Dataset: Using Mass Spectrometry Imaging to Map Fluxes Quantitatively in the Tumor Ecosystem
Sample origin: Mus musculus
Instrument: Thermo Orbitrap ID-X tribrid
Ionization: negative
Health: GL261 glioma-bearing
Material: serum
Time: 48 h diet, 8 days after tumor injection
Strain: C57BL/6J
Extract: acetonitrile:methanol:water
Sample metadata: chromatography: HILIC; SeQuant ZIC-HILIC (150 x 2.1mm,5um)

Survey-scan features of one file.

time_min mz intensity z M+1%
2.45 232.925 4.0e4 - -
2.45 116.036 3.1e4 1 8
2.45 396.866 2.5e4 1 31
2.45 310.902 2.0e4 1 12
2.45 194.939 1.5e4 - -
2.45 335.902 1.2e4 - -
2.45 276.932 1.2e4 - -
2.45 155.947 1.0e4 - -
2.45 473.847 1.0e4 - -
2.45 337.897 9.8e3 - -
2.45 198.953 9.5e3 - -
2.45 156.944 7.3e3 - -
2.45 258.924 6.6e3 - -
2.45 395.870 6.5e3 - -
2.45 313.930 6.4e3 - -
2.45 293.891 6.2e3 - -
2.45 105.960 6.1e3 - -
2.45 112.955 5.1e3 - -
2.45 294.887 4.9e3 - -
2.45 332.884 4.8e3 - -
2.45 208.935 4.7e3 - -
2.45 574.803 4.1e3 - -
2.45 180.033 4.0e3 - -
2.45 534.809 4.0e3 - -
2.45 499.151 3.6e3 - -
2.45 290.000 3.4e3 - -
2.45 514.837 3.3e3 - -
2.45 257.925 3.1e3 - -
2.45 117.056 3.0e3 - -
2.49 116.035 1.7e4 1 14
2.49 156.013 1.7e4 - -
2.49 75.962 1.5e4 - -
2.49 118.042 9.2e3 - -
2.49 121.030 8.1e3 - -
2.49 413.879 7.9e3 - -
2.49 174.955 5.5e3 - -
2.49 570.831 4.0e3 - -
2.49 129.093 3.8e3 - -
2.49 137.035 3.1e3 - -
2.49 274.881 2.8e3 - -
2.49 162.905 2.8e3 - -
2.52 193.062 3.0e4 - -
2.52 190.052 2.4e4 - -
2.52 143.109 1.9e4 - -
2.52 155.011 1.7e4 - -
2.52 194.907 1.5e4 - -
2.52 123.903 1.4e4 - -
2.52 116.929 1.3e4 - -
2.52 171.104 1.3e4 - -
2.52 137.968 1.1e4 - -
2.52 155.948 1.0e4 - -
2.52 192.060 9.7e3 - -
2.52 191.056 9.7e3 - -
2.52 185.156 8.6e3 - -
2.52 130.088 8.3e3 - -
2.52 173.958 8.2e3 - -
2.52 156.945 6.0e3 - -
2.52 96.960 6.0e3 - -
2.52 255.089 5.8e3 - -
2.52 416.874 5.1e3 - -
2.52 112.956 4.7e3 - -
2.52 78.967 4.5e3 - -
2.52 233.924 4.3e3 - -
2.52 116.072 4.2e3 - -
2.52 143.072 3.8e3 - -
2.52 235.170 3.7e3 - -
2.52 358.882 3.6e3 - -
2.52 187.099 3.5e3 - -
2.52 96.985 3.5e3 - -
2.52 74.025 3.4e3 - -
2.52 234.922 3.2e3 - -
2.52 195.906 3.0e3 - -
2.52 88.040 2.9e3 - -
2.52 159.068 2.9e3 - -
2.52 212.837 2.8e3 - -
2.56 124.992 8.4e4 - -
2.56 336.899 7.1e4 - -
2.56 414.876 3.1e4 - -
2.56 158.020 2.6e4 - -
2.56 130.932 1.9e4 - -
2.56 157.018 1.3e4 - -
2.56 276.934 1.0e4 - -
2.56 134.048 1.0e4 - -
2.56 370.869 9.7e3 - -
2.56 194.941 9.3e3 - -
2.56 272.883 7.8e3 - -
2.56 112.024 5.7e3 - -
2.56 338.896 5.3e3 - -
2.56 111.021 4.7e3 - -
2.56 158.119 4.6e3 - -
2.56 436.859 4.5e3 - -
2.56 158.128 4.3e3 - -
2.56 674.806 4.2e3 - -
2.56 596.829 4.1e3 1 47
2.56 154.951 4.1e3 - -
2.56 298.160 3.4e3 - -
2.56 331.985 3.0e3 - -
2.56 517.855 2.9e3 - -
2.56 197.042 2.9e3 - -
2.59 241.218 4.6e4 - -
2.59 156.014 3.8e4 - -
2.59 155.010 2.2e4 - -
2.59 95.952 1.5e4 - -
2.59 255.227 1.4e4 - -
2.59 235.956 1.4e4 - -
2.59 131.046 1.3e4 - -
2.59 279.236 1.0e4 - -
2.59 237.127 1.0e4 - -
2.59 159.025 9.7e3 - -
2.59 228.207 6.3e3 - -
2.59 98.956 6.2e3 - -
2.59 293.891 4.7e3 - -
2.59 160.027 4.6e3 - -
2.59 257.242 4.5e3 - -
2.59 115.041 4.5e3 - -
2.59 534.811 4.0e3 1 54
2.59 176.931 3.5e3 - -
2.59 311.902 3.4e3 - -
2.59 294.889 3.0e3 - -
2.59 132.050 3.0e3 - -
2.59 312.899 2.8e3 - -
2.63 157.017 3.5e4 - -
2.63 158.020 2.7e4 - -
2.63 159.023 1.7e4 1 16
2.63 134.048 1.1e4 - -
2.63 112.023 7.8e3 - -
2.63 113.027 6.1e3 - -
2.63 198.956 5.4e3 - -
2.63 191.021 4.8e3 - -
2.63 114.030 3.7e3 - -
2.63 159.921 3.0e3 - -
2.63 275.936 2.9e3 - -
2.63 846.588 2.8e3 - -
2.63 313.934 2.8e3 - -
2.63 151.040 2.7e3 - -
2.67 93.002 4.1e4 - -
2.67 199.172 2.3e4 - -
2.67 279.233 1.6e4 - -
2.67 125.900 1.0e4 - -
2.67 87.009 7.5e3 - -
2.67 197.040 5.9e3 - -
2.67 297.244 4.2e3 - -
2.67 113.028 4.1e3 - -
2.67 372.972 4.0e3 - -
2.67 162.903 3.7e3 - -
2.67 440.874 3.5e3 - -
2.67 330.982 2.9e3 - -
2.67 328.975 2.7e3 - -
2.70 87.045 2.0e4 - -
2.70 91.022 1.0e4 - -
2.70 131.035 7.0e3 - -
2.70 68.996 3.7e3 - -
2.70 319.050 3.2e3 - -
2.70 132.868 3.1e3 - -
2.70 137.975 2.7e3 - -
2.74 83.025 3.3e4 - -
2.74 124.994 1.1e4 - -
2.74 106.981 8.7e3 - -
2.74 155.003 8.1e3 - -
2.74 191.020 7.4e3 - -
2.74 73.030 7.3e3 - -
2.74 163.076 4.8e3 - -
2.74 384.921 4.3e3 - -
2.74 256.241 3.3e3 - -
2.74 282.255 3.3e3 - -
2.74 132.038 3.2e3 - -
2.74 201.113 2.9e3 - -
2.77 227.202 1.4e5 1 7
2.77 131.046 1.3e5 - -
2.77 298.958 1.3e5 1 3
2.77 129.039 1.3e5 - -
2.77 171.140 3.9e4 1 9
2.77 376.935 3.4e4 1 12
2.77 125.995 1.3e4 - -
2.77 269.249 1.2e4 1 23
2.77 249.010 7.9e3 - -
2.77 115.040 7.8e3 - -
2.77 167.066 6.1e3 - -
2.77 454.912 5.9e3 - -
2.77 306.945 4.7e3 - -
2.77 173.425 3.5e3 - -
2.77 480.909 3.4e3 - -
2.77 326.191 3.2e3 - -
2.77 167.058 2.8e3 - -
2.81 213.188 8.7e3 - -
2.81 95.953 8.0e3 - -
2.81 306.943 6.0e3 - -
2.81 78.967 5.0e3 - -
2.81 299.956 5.0e3 - -
2.81 106.982 5.0e3 - -
2.81 129.020 3.7e3 - -
2.81 215.093 3.3e3 - -
2.81 167.067 3.3e3 - -
2.84 132.049 4.1e4 1 16
2.84 133.052 2.3e4 - -
2.84 119.035 2.2e4 1 10
2.84 123.902 1.6e4 - -
2.84 249.008 1.3e4 - -
2.84 304.007 1.1e4 - -
2.84 255.225 7.0e3 - -
2.84 214.833 5.3e3 - -
2.84 200.174 4.0e3 - -
2.84 127.949 4.0e3 - -
2.84 307.017 3.7e3 - -
2.84 123.049 3.4e3 - -
2.84 214.835 3.2e3 - -
2.88 129.056 2.9e4 - -
2.88 85.030 2.8e4 - -
2.88 116.929 1.8e4 - -
2.88 91.022 1.3e4 - -
2.88 204.030 6.0e3 - -
2.88 221.155 5.4e3 - -
2.88 379.979 4.8e3 - -
2.88 147.946 4.3e3 - -
2.88 99.046 3.9e3 - -
2.88 306.014 3.9e3 - -
2.88 204.032 3.7e3 - -
2.88 578.818 3.6e3 - -
2.88 302.928 3.0e3 - -
2.91 95.980 7.1e4 1 7
2.91 171.139 3.9e4 - -
2.91 130.931 3.1e4 - -
2.91 302.001 2.2e4 - -
2.91 101.061 2.0e4 - -
2.91 143.108 1.9e4 - -
2.91 194.906 1.9e4 - -
2.91 157.087 1.2e4 - -
2.91 119.036 1.0e4 - -
2.91 114.937 1.0e4 - -
2.91 129.092 1.0e4 - -
2.91 123.048 5.3e3 - -
2.91 99.045 5.0e3 - -
2.91 74.024 4.6e3 - -
2.91 71.014 4.4e3 - -
2.91 285.271 3.8e3 - -
2.91 160.040 3.3e3 - -
2.91 127.041 3.2e3 - -
2.95 94.050 1.1e5 - -
2.95 91.040 6.7e4 1 6
2.95 76.971 1.8e4 - -
2.95 77.970 1.7e4 - -
2.95 75.962 1.6e4 - -
2.95 213.186 1.4e4 - -
2.95 148.907 9.7e3 - -
2.95 269.251 9.3e3 - -
2.95 303.004 8.4e3 - -
2.95 305.011 8.4e3 - -
2.95 212.834 5.1e3 - -
2.95 225.163 4.8e3 - -
2.95 304.010 4.7e3 - -
2.95 78.959 4.5e3 - -
2.95 224.983 4.0e3 - -
2.95 173.082 4.0e3 - -
2.95 143.035 3.4e3 - -
2.95 283.275 3.4e3 - -
2.95 169.098 3.2e3 - -
2.95 381.985 3.2e3 - -
2.95 143.036 2.9e3 - -
2.99 80.917 9.9e4 - -
2.99 94.982 4.7e4 - -
2.99 182.989 1.8e4 - -
2.99 77.016 1.0e4 - -
2.99 337.899 8.7e3 - -
2.99 78.967 8.0e3 - -
2.99 225.161 8.0e3 - -
2.99 253.220 7.6e3 - -
2.99 185.083 4.9e3 - -
2.99 196.073 4.7e3 - -
2.99 265.151 3.7e3 - -
2.99 137.024 3.5e3 - -
2.99 149.061 3.5e3 - -
2.99 317.018 3.3e3 - -
2.99 137.035 2.8e3 - -
2.99 97.066 2.7e3 - -
3.02 75.009 6.9e4 - -
3.02 96.977 3.8e4 - -
3.02 135.066 1.2e4 - -
3.02 255.226 1.1e4 - -
3.02 171.068 9.8e3 - -
3.02 146.047 7.1e3 - -
3.02 148.908 6.0e3 - -
3.02 369.062 5.7e3 - -
3.02 272.886 5.0e3 - -
3.02 459.328 4.3e3 - -
3.02 220.149 3.4e3 - -
3.02 235.173 3.2e3 - -
3.02 374.112 3.0e3 - -
3.02 127.076 2.7e3 - -
3.06 94.982 3.9e4 - -
3.06 171.066 1.6e4 - -
3.06 146.046 1.3e4 - -
3.06 115.076 8.2e3 - -
3.06 77.016 7.3e3 - -
3.06 135.068 6.4e3 - -
3.06 306.058 6.0e3 - -
3.06 294.182 4.8e3 - -
3.06 372.105 4.6e3 - -
3.06 148.052 4.4e3 - -
3.06 205.162 3.8e3 - -
3.06 167.035 3.0e3 - -
3.06 195.088 3.0e3 - -
3.09 130.932 1.1e4 - -
3.09 121.030 9.7e3 - -
3.09 381.007 8.3e3 - -
3.09 73.030 5.8e3 - -
3.09 375.116 4.0e3 - -
3.09 242.223 3.8e3 - -
3.09 195.062 3.7e3 - -
3.09 306.061 3.3e3 - -
3.13 111.020 9.8e4 1 9
3.13 199.172 1.4e4 - -
3.13 248.082 1.3e4 - -
3.13 250.086 1.2e4 - -
3.13 244.065 1.1e4 - -
3.13 165.021 8.8e3 - -
3.13 247.076 8.6e3 - -
3.13 189.042 7.3e3 - -
3.13 247.078 6.1e3 - -
3.13 114.030 4.1e3 - -
3.13 487.133 3.5e3 - -
3.13 237.150 3.5e3 - -
3.13 265.044 3.2e3 - -
3.13 239.142 2.7e3 - -
3.13 214.993 2.7e3 - -
3.16 249.082 1.9e4 - -
3.16 248.079 1.8e4 - -
3.16 165.019 1.5e4 - -
3.16 327.997 1.4e4 - -
3.16 249.085 1.0e4 - -
3.16 251.089 8.5e3 - -
3.16 246.072 7.8e3 - -
3.16 251.091 6.3e3 - -
3.16 195.060 6.3e3 - -
3.16 242.221 5.3e3 - -
3.16 312.172 4.4e3 - -
3.16 285.134 4.2e3 - -
3.16 252.092 4.2e3 - -
3.16 435.837 3.7e3 - -
3.16 155.071 3.5e3 - -
3.16 246.074 3.4e3 - -
3.20 329.009 3.5e4 - -
3.20 328.005 2.8e4 - -
3.20 331.007 2.8e4 - -
3.20 332.010 2.4e4 - -
3.20 330.003 2.2e4 - -
3.20 330.006 2.0e4 - -
3.20 330.012 1.9e4 - -
3.20 333.013 1.6e4 1 32
3.20 301.683 1.5e4 - -
3.20 157.015 1.5e4 - -
3.20 379.101 1.4e4 - -
3.20 331.015 1.2e4 1 37
3.20 189.040 1.1e4 - -
3.20 128.037 1.1e4 - -
3.20 425.014 9.5e3 - -
3.20 305.679 9.1e3 - -
3.20 112.023 8.7e3 - -
3.20 326.993 8.6e3 - -
3.20 250.088 7.1e3 - -
3.20 358.856 4.8e3 - -
3.20 401.083 4.3e3 - -
3.20 174.906 3.4e3 - -
3.20 159.068 3.3e3 - -
3.20 315.694 3.2e3 - -
3.20 199.823 3.1e3 - -
3.20 225.972 3.0e3 - -
3.20 130.043 2.8e3 - -
3.23 222.765 4.6e4 - -
3.23 224.763 4.1e4 - -
3.23 293.052 2.8e4 - -
3.23 303.681 2.2e4 - -
3.23 327.002 2.0e4 - -
3.23 180.842 1.9e4 - -
3.23 178.844 1.8e4 - -
3.23 220.767 1.8e4 - -
3.23 180.844 1.3e4 - -
3.23 178.846 1.2e4 - -
3.23 329.000 1.2e4 - -
3.23 325.998 1.1e4 - -
3.23 220.769 9.6e3 - -
3.23 198.954 7.5e3 - -
3.23 245.080 7.3e3 - -
3.23 305.682 6.4e3 - -
3.23 226.763 5.7e3 - -
3.23 136.028 5.6e3 - -
3.23 138.041 5.0e3 - -
3.23 182.825 4.1e3 - -
3.23 292.004 3.7e3 - -
3.23 103.015 3.3e3 - -
3.23 260.953 3.2e3 - -
3.23 99.926 3.2e3 - -
3.23 219.175 3.1e3 - -
3.23 252.938 2.9e3 - -
3.23 201.823 2.8e3 - -
3.27 222.767 3.4e4 - -
3.27 216.955 8.4e3 - -
3.27 214.959 7.9e3 - -
3.27 136.029 7.0e3 - -
3.27 216.957 6.8e3 - -
3.27 313.696 6.3e3 - -
